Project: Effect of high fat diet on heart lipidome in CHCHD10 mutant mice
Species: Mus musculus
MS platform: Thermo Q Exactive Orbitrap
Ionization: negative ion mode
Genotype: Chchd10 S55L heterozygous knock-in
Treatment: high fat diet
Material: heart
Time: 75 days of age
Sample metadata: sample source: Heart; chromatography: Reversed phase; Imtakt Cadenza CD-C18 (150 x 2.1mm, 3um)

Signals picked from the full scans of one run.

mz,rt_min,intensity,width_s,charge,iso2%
476.7767,0.33,7.7e4,19,-,-
521.7746,0.33,5.1e4,21,-,-
241.8994,0.35,9.2e4,28,-,-
297.8277,0.35,5.8e4,19,-,-
320.8868,0.37,1.3e5,53,1,-
214.8804,0.46,9.2e4,44,-,-
304.9148,1.57,9.0e4,78,1,-
712.0123,1.78,5.6e4,6,-,-
727.9835,1.78,5.0e4,5,-,-
628.0575,1.80,3.3e5,7,1,9
690.0286,1.80,1.0e5,6,-,-
696.0458,1.80,6.4e4,8,-,-
806.1337,1.80,6.3e4,8,-,-
658.9876,1.80,6.1e4,6,1,-
706.0010,1.80,5.2e4,6,-,-
560.0810,1.82,1.9e5,7,1,-
339.2005,1.82,8.6e4,53,1,-
670.0491,1.82,7.0e4,5,-,-
297.1535,1.82,6.9e4,104,-,-
989.3224,1.82,5.9e4,5,-,-
248.9222,1.82,5.6e4,5,-,-
560.1408,1.82,5.4e4,5,-,-
665.2160,1.84,4.0e5,6,1,-
536.1151,1.84,3.4e5,5,1,-
533.1064,1.84,3.2e5,7,1,-
613.1410,1.84,2.6e5,6,1,-
287.0382,1.84,2.4e5,5,-,-
445.0537,1.84,2.4e5,6,1,-
231.9319,1.84,2.4e5,6,-,-
565.0486,1.84,2.2e5,7,1,-
827.2693,1.84,2.1e5,5,1,9
314.0192,1.84,2.0e5,5,-,-
711.2217,1.84,1.6e5,6,1,-
553.1287,1.84,1.5e5,5,-,-
325.0713,1.84,1.5e5,4,-,-
353.0486,1.84,1.4e5,5,-,-
542.0705,1.84,1.3e5,6,1,-
572.1155,1.84,1.2e5,5,-,-
290.1726,1.84,1.2e5,6,-,-
1165.9910,1.84,9.7e4,112,-,-
369.0435,1.84,9.0e4,5,-,-
629.1361,1.84,8.5e4,6,1,-
230.1513,1.84,8.3e4,7,-,-
571.1313,1.84,7.4e4,5,-,-
1466.9755,1.84,7.4e4,109,-,-
1266.9875,1.84,6.5e4,109,-,-
428.0271,1.84,6.3e4,6,-,-
662.1028,1.84,6.1e4,6,-,-
1566.9685,1.84,5.8e4,109,-,-
366.0268,1.84,5.7e4,5,-,-
540.0546,1.84,5.3e4,5,-,-
873.2744,1.84,5.3e4,6,-,-
701.1931,1.84,5.1e4,5,-,-
390.8712,1.84,5.1e4,5,-,-
595.1430,1.84,5.0e4,5,-,-
233.1551,1.84,4.9e4,109,-,-
354.0617,1.84,4.8e4,5,-,-
914.3013,1.84,4.8e4,5,-,-
229.0120,1.86,4.5e5,21,-,-
300.0398,1.86,4.1e5,7,-,-
253.0503,1.86,4.1e5,5,-,-
299.0380,1.86,3.2e5,4,-,-
308.0992,1.86,3.1e5,5,-,-
362.0514,1.86,3.1e5,7,-,-
283.0608,1.86,2.7e5,4,-,-
325.1078,1.86,2.7e5,7,-,-
336.0166,1.86,2.3e5,7,-,-
323.0291,1.86,2.0e5,7,-,-
267.0661,1.86,2.0e5,4,-,-
239.0346,1.86,1.9e5,5,-,-
289.0334,1.86,1.8e5,15,-,-
254.0343,1.86,1.7e5,5,-,-
302.0555,1.86,1.6e5,5,-,-
358.0819,1.86,1.4e5,4,-,-
582.1920,1.86,1.4e5,5,-,-
300.0493,1.86,1.2e5,12,-,-
378.0976,1.86,1.0e5,6,-,-
507.0842,1.86,9.0e4,8,-,-
423.1021,1.86,8.3e4,5,-,-
322.0450,1.86,7.5e4,7,-,-
293.1765,1.86,7.0e4,109,-,-
274.1778,1.86,6.5e4,8,-,-
448.1140,1.86,6.3e4,5,-,-
236.0237,1.86,5.4e4,5,-,-
308.0729,1.86,5.1e4,5,-,-
752.2476,1.86,4.8e4,5,-,-
549.1683,1.88,3.0e5,5,1,-
340.9890,1.88,2.4e5,8,-,-
383.1147,1.88,1.8e5,13,-,-
225.0996,1.88,1.4e5,13,-,-
307.0807,1.88,8.7e4,14,-,-
503.1624,1.88,8.5e4,5,-,-
644.0314,1.88,7.1e4,7,1,-
437.0100,1.88,6.8e4,6,-,-
369.0222,1.90,4.1e5,9,-,-
302.1016,1.90,2.9e5,7,-,-
242.0798,1.90,2.8e5,14,-,-
414.0441,1.90,1.5e5,6,-,-
452.9840,1.90,1.2e5,9,-,-
430.0179,1.90,8.4e4,12,-,-
624.0529,1.90,6.6e4,6,-,-
384.9964,1.92,4.2e5,11,-,-
264.9348,1.92,2.9e5,6,-,-
387.1152,1.92,2.9e5,10,-,-
341.1095,1.92,2.4e5,7,-,-
280.9087,1.92,2.4e5,6,-,-
248.9608,1.92,2.1e5,7,-,-
338.8675,1.92,2.0e5,5,-,-
328.0590,1.92,2.0e5,8,-,-
348.8963,1.92,2.0e5,5,-,-
254.9061,1.92,2.0e5,6,-,-
270.0259,1.92,9.9e4,5,-,-
206.1037,1.92,9.2e4,5,-,-
218.0107,1.92,8.4e4,5,-,-
320.0523,1.92,8.4e4,5,-,-
342.9846,1.92,8.3e4,5,-,-
296.9998,1.92,6.9e4,6,-,-
258.0623,1.92,6.7e4,6,-,-
309.1131,1.94,5.8e5,8,1,-
265.0480,1.94,5.2e5,3,-,-
286.0606,1.94,4.7e5,10,-,-
251.0323,1.94,4.4e5,3,-,-
313.1135,1.94,4.1e5,5,-,-
352.1224,1.94,3.9e5,5,-,-
310.1260,1.94,3.3e5,5,-,-
429.1267,1.94,3.0e5,11,-,-
214.0489,1.94,2.3e5,9,-,-
241.9607,1.94,2.3e5,6,-,-
487.1790,1.94,2.2e5,6,-,-
270.8801,1.94,1.9e5,6,-,-
344.0328,1.94,1.9e5,10,-,-
272.0873,1.94,1.9e5,5,-,-
365.9729,1.94,1.9e5,6,-,-
339.9702,1.94,1.4e5,5,-,-
472.1792,1.94,1.1e5,7,-,-
282.0112,1.94,1.1e5,7,-,-
316.9820,1.94,1.1e5,8,-,-
423.9320,1.94,1.0e5,6,-,-
205.0177,1.94,9.7e4,5,-,-
307.1150,1.94,9.6e4,9,-,-
299.0971,1.94,9.5e4,10,-,-
332.9559,1.94,6.0e4,10,-,-
230.0073,1.94,5.9e4,9,-,-
523.0585,1.94,5.7e4,8,-,-
420.9752,1.94,5.7e4,6,-,-
283.1139,1.96,3.9e5,7,-,-
418.8697,1.96,3.1e5,5,-,-
478.8255,1.96,3.0e5,3,-,-
222.0985,1.96,3.0e5,7,-,-
203.0207,1.96,2.9e5,6,-,-
402.8957,1.96,2.8e5,5,-,-
218.9946,1.96,2.7e5,7,-,-
328.9629,1.96,2.7e5,5,-,-
404.9307,1.96,2.6e5,6,-,-
349.8892,1.96,2.6e5,6,-,-
567.8641,1.96,2.4e5,5,-,-
361.0208,1.96,2.3e5,5,-,-
278.0430,1.96,2.0e5,6,-,-
333.9154,1.96,1.9e5,5,-,-
251.9895,1.96,1.8e5,7,-,-
388.9568,1.96,1.8e5,7,-,-
496.8869,1.96,1.7e5,5,-,-
422.9537,1.96,1.7e5,5,-,-
417.8766,1.96,1.6e5,5,-,-
267.9634,1.96,1.6e5,7,-,-
424.9245,1.96,1.5e5,3,-,-
506.9147,1.96,1.5e5,5,-,-
335.0178,1.96,1.5e5,5,-,-
233.0781,1.96,1.5e5,7,-,-
220.9918,1.96,1.4e5,7,-,-
338.9919,1.96,1.4e5,7,-,-
433.8505,1.96,1.4e5,6,-,-
349.9988,1.96,1.4e5,7,-,-
427.9054,1.96,1.4e5,5,-,-
285.1129,1.96,1.3e5,6,-,-
365.9910,1.96,1.3e5,7,-,-
501.9638,1.96,1.3e5,5,-,-
443.8794,1.96,1.3e5,8,-,-
281.0219,1.96,1.3e5,5,-,-
368.9626,1.96,1.3e5,7,-,-
297.0110,1.96,1.3e5,9,-,-
429.0079,1.96,1.3e5,5,-,-
522.8898,1.96,1.3e5,7,-,-
375.8918,1.96,1.2e5,6,-,-
512.9693,1.96,1.1e5,6,-,-
214.0334,1.96,1.1e5,9,-,-
290.0346,1.96,1.1e5,9,-,-
352.0523,1.96,1.0e5,6,-,-
381.9650,1.96,1.0e5,7,-,-
439.0559,1.96,9.8e4,6,-,-
398.9650,1.96,9.7e4,6,-,-
345.0467,1.96,9.4e4,7,-,-
204.0047,1.96,8.9e4,6,-,-
376.0205,1.96,8.5e4,6,-,-
414.9224,1.96,6.6e4,6,-,-
491.9339,1.98,5.4e5,5,-,-
344.9369,1.98,5.2e5,6,-,-
418.0011,1.98,5.1e5,6,-,-
420.1253,1.98,4.7e5,7,-,-
275.9564,1.98,4.2e5,7,-,-
